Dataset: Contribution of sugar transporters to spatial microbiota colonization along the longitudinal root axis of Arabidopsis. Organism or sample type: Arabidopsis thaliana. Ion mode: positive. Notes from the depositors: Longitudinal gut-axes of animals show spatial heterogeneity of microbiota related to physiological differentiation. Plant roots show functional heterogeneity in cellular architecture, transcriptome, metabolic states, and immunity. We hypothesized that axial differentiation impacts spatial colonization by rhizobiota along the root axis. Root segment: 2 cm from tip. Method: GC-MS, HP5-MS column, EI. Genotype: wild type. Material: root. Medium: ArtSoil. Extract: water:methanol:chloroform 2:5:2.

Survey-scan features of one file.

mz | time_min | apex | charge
252.189 | 17.15 | 4.3e3 | -
253.113 | 17.16 | 3.9e3 | 1
281.066 | 17.17 | 8.9e3 | 1
355.088 | 17.17 | 1.5e4 | 1
221.095 | 17.17 | 8.1e3 | 1
341.035 | 17.17 | 5.6e3 | -
401.005 | 17.17 | 2.1e3 | -
342.032 | 17.17 | 1.9e3 | -
267.015 | 17.17 | 1.9e3 | -
295.115 | 17.17 | 1.8e3 | -
227.192 | 17.20 | 2.5e3 | 1
129.077 | 17.20 | 1.8e3 | -
238.173 | 17.23 | 1.9e3 | 1
218.115 | 17.26 | 2.1e3 | -
295.098 | 17.27 | 2.4e3 | 1
221.076 | 17.28 | 6.6e3 | 1
281.062 | 17.30 | 1.9e3 | -
81.073 | 17.36 | 1.8e3 | -
67.057 | 17.36 | 2.7e3 | -
319.173 | 17.48 | 2.9e3 | -
290.138 | 17.49 | 6.5e3 | -
133.062 | 17.49 | 2.9e3 | -
165.135 | 17.49 | 2.3e3 | -
131.092 | 17.54 | 3.7e3 | -
295.118 | 17.58 | 1.4e4 | 1
281.065 | 17.58 | 1.2e4 | 1
341.035 | 17.58 | 3.0e3 | 1
267.014 | 17.58 | 2.0e3 | -
207.043 | 17.58 | 1.2e4 | 1
369.140 | 17.58 | 9.9e3 | 1
355.087 | 17.58 | 3.9e3 | -
204.108 | 17.58 | 1.9e3 | -
133.043 | 17.58 | 1.9e3 | -
355.357 | 17.67 | 2.3e3 | 1
204.109 | 17.68 | 5.1e3 | 1
218.121 | 17.70 | 1.8e3 | -
315.117 | 17.70 | 1.3e4 | 1
459.184 | 17.70 | 2.3e3 | 1
217.116 | 17.71 | 6.2e3 | -
459.189 | 17.71 | 2.3e3 | -
129.043 | 17.71 | 2.2e3 | -
299.086 | 17.71 | 9.5e3 | 1
387.161 | 17.71 | 7.7e3 | 1
357.129 | 17.71 | 2.4e3 | 1
129.076 | 17.72 | 2.0e3 | -
67.057 | 17.77 | 2.1e3 | -
126.097 | 17.77 | 1.9e3 | -
72.047 | 17.78 | 5.4e3 | -
80.050 | 17.78 | 2.6e3 | -
150.062 | 17.79 | 2.0e3 | -
133.022 | 17.79 | 4.0e3 | -
315.118 | 17.79 | 1.1e4 | 1
357.131 | 17.79 | 9.2e3 | 1
217.117 | 17.79 | 9.2e3 | -
247.130 | 17.79 | 7.6e3 | 1
471.186 | 17.79 | 5.9e3 | 1
129.077 | 17.79 | 5.9e3 | -
160.087 | 17.79 | 5.2e3 | -
191.102 | 17.79 | 4.0e3 | -
157.076 | 17.79 | 3.8e3 | -
204.110 | 17.79 | 3.4e3 | -
133.056 | 17.79 | 3.3e3 | -
218.121 | 17.79 | 2.7e3 | -
101.047 | 17.79 | 2.6e3 | -
472.185 | 17.79 | 2.4e3 | -
103.061 | 17.79 | 2.4e3 | -
331.152 | 17.79 | 2.2e3 | -
283.058 | 17.79 | 2.0e3 | -
129.043 | 17.80 | 4.9e3 | -
314.112 | 17.80 | 3.4e3 | -
130.075 | 17.80 | 2.9e3 | -
89.046 | 17.80 | 2.6e3 | -
161.093 | 17.80 | 2.3e3 | -
211.013 | 17.80 | 2.0e3 | 1
117.041 | 17.80 | 1.9e3 | -
230.124 | 17.80 | 1.8e3 | -
225.062 | 17.80 | 1.8e3 | -
185.160 | 17.89 | 1.9e3 | -
129.094 | 17.89 | 2.6e3 | -
267.281 | 17.89 | 1.9e3 | 1
284.285 | 17.89 | 1.8e3 | -
285.292 | 17.89 | 5.2e3 | 1
69.073 | 17.89 | 2.7e3 | -
87.050 | 17.89 | 2.0e3 | -
71.089 | 17.89 | 2.0e3 | -
340.349 | 17.89 | 2.0e3 | -
241.226 | 17.89 | 1.8e3 | 1
217.115 | 17.92 | 2.7e3 | -
281.065 | 17.93 | 2.7e3 | -
247.129 | 17.93 | 2.0e3 | 1
357.129 | 17.93 | 2.0e3 | -
387.160 | 17.93 | 8.8e3 | 1
299.086 | 17.93 | 7.2e3 | -
315.117 | 17.93 | 3.1e3 | -
71.088 | 17.99 | 2.1e3 | -
129.061 | 17.99 | 9.4e3 | -
83.089 | 17.99 | 1.9e3 | -
111.050 | 17.99 | 4.3e3 | -
70.081 | 17.99 | 2.3e3 | -
101.063 | 17.99 | 2.0e3 | -
61.014 | 18.00 | 1.8e3 | -
147.180 | 18.05 | 4.2e3 | 1
204.110 | 18.06 | 3.4e3 | -
128.059 | 18.09 | 2.8e3 | -
116.059 | 18.10 | 3.0e3 | -
144.091 | 18.10 | 2.3e3 | -
150.062 | 18.10 | 1.9e3 | -
338.307 | 18.10 | 1.9e3 | -
131.078 | 18.10 | 4.0e3 | -
117.045 | 18.11 | 1.8e3 | -
221.095 | 18.12 | 1.4e4 | 1
503.132 | 18.12 | 1.1e4 | -
504.133 | 18.12 | 5.9e3 | -
505.132 | 18.12 | 4.2e3 | 1
415.058 | 18.12 | 3.5e3 | 1
295.116 | 18.12 | 3.3e3 | 1
267.016 | 18.12 | 3.0e3 | -
305.157 | 18.12 | 2.0e3 | -
369.141 | 18.12 | 2.0e3 | -
209.040 | 18.12 | 1.8e3 | -
217.117 | 18.12 | 9.7e3 | 1
341.035 | 18.12 | 8.2e3 | 1
74.051 | 18.12 | 4.0e3 | -
401.005 | 18.12 | 3.0e3 | 1
319.173 | 18.12 | 2.8e3 | -
326.985 | 18.12 | 2.5e3 | 1
205.113 | 18.12 | 2.4e3 | -
208.044 | 18.12 | 2.3e3 | -
73.128 | 18.12 | 2.1e3 | -
421.226 | 18.12 | 2.1e3 | -
117.041 | 18.12 | 2.0e3 | -
191.101 | 18.12 | 7.9e3 | 1
331.174 | 18.12 | 7.1e3 | 1
342.033 | 18.12 | 2.4e3 | -
307.171 | 18.12 | 2.3e3 | 1
133.046 | 18.12 | 2.2e3 | -
325.006 | 18.12 | 2.0e3 | -
259.130 | 18.13 | 3.0e3 | -
103.061 | 18.13 | 2.3e3 | -
226.173 | 18.22 | 2.1e3 | -
117.042 | 18.25 | 6.4e3 | -
369.337 | 18.25 | 2.8e3 | -
129.044 | 18.25 | 2.7e3 | -
217.116 | 18.29 | 4.6e3 | -
331.173 | 18.29 | 2.1e3 | -
191.101 | 18.29 | 2.6e3 | 1
191.101 | 18.34 | 1.8e3 | -
299.086 | 18.37 | 1.8e3 | -
299.086 | 18.43 | 7.5e3 | 1
389.149 | 18.43 | 2.8e3 | 1
318.165 | 18.43 | 1.1e4 | 1
315.119 | 18.43 | 9.8e3 | 1
387.161 | 18.43 | 5.8e3 | 1
147.181 | 18.43 | 4.2e3 | -
133.040 | 18.43 | 2.3e3 | -
191.102 | 18.43 | 2.0e3 | -
217.115 | 18.45 | 4.1e3 | 1
91.059 | 18.47 | 3.6e3 | -
341.035 | 18.52 | 3.3e3 | 1
295.118 | 18.52 | 1.3e4 | 1
281.065 | 18.52 | 1.1e4 | 1
369.140 | 18.52 | 8.9e3 | 1
355.088 | 18.52 | 3.9e3 | 1
208.044 | 18.52 | 3.0e3 | -
209.040 | 18.52 | 1.9e3 | 1
267.017 | 18.53 | 1.9e3 | -
69.073 | 18.62 | 2.7e3 | -
122.103 | 18.62 | 2.0e3 | -
217.114 | 18.65 | 2.5e3 | -
430.198 | 18.65 | 4.4e3 | 1
520.249 | 18.65 | 3.2e3 | 1
360.166 | 18.65 | 2.6e3 | -
520.253 | 18.65 | 2.0e3 | -
253.029 | 18.74 | 2.3e3 | 1
165.136 | 18.77 | 4.5e3 | 1
131.092 | 18.81 | 2.5e3 | -
361.187 | 18.84 | 1.9e3 | 1
204.108 | 18.89 | 3.6e3 | -
383.390 | 18.92 | 4.9e3 | 1
273.145 | 18.92 | 2.1e3 | -
157.077 | 18.92 | 1.8e3 | -
150.054 | 18.96 | 1.9e3 | -
167.043 | 18.98 | 2.6e3 | -
172.124 | 18.99 | 7.3e3 | -
169.076 | 18.99 | 4.4e3 | -
191.102 | 18.99 | 3.7e3 | 1
243.134 | 18.99 | 3.0e3 | -
129.043 | 18.99 | 3.0e3 | -
103.061 | 18.99 | 2.8e3 | -
271.132 | 18.99 | 2.7e3 | -
205.113 | 18.99 | 2.1e3 | -
117.041 | 18.99 | 2.1e3 | -
361.186 | 18.99 | 1.2e4 | 1
204.110 | 18.99 | 5.3e3 | -
84.085 | 18.99 | 4.9e3 | -
218.121 | 18.99 | 4.7e3 | -
243.131 | 18.99 | 3.4e3 | 1
189.085 | 18.99 | 2.5e3 | -
319.172 | 18.99 | 2.4e3 | 1
219.115 | 18.99 | 2.0e3 | -
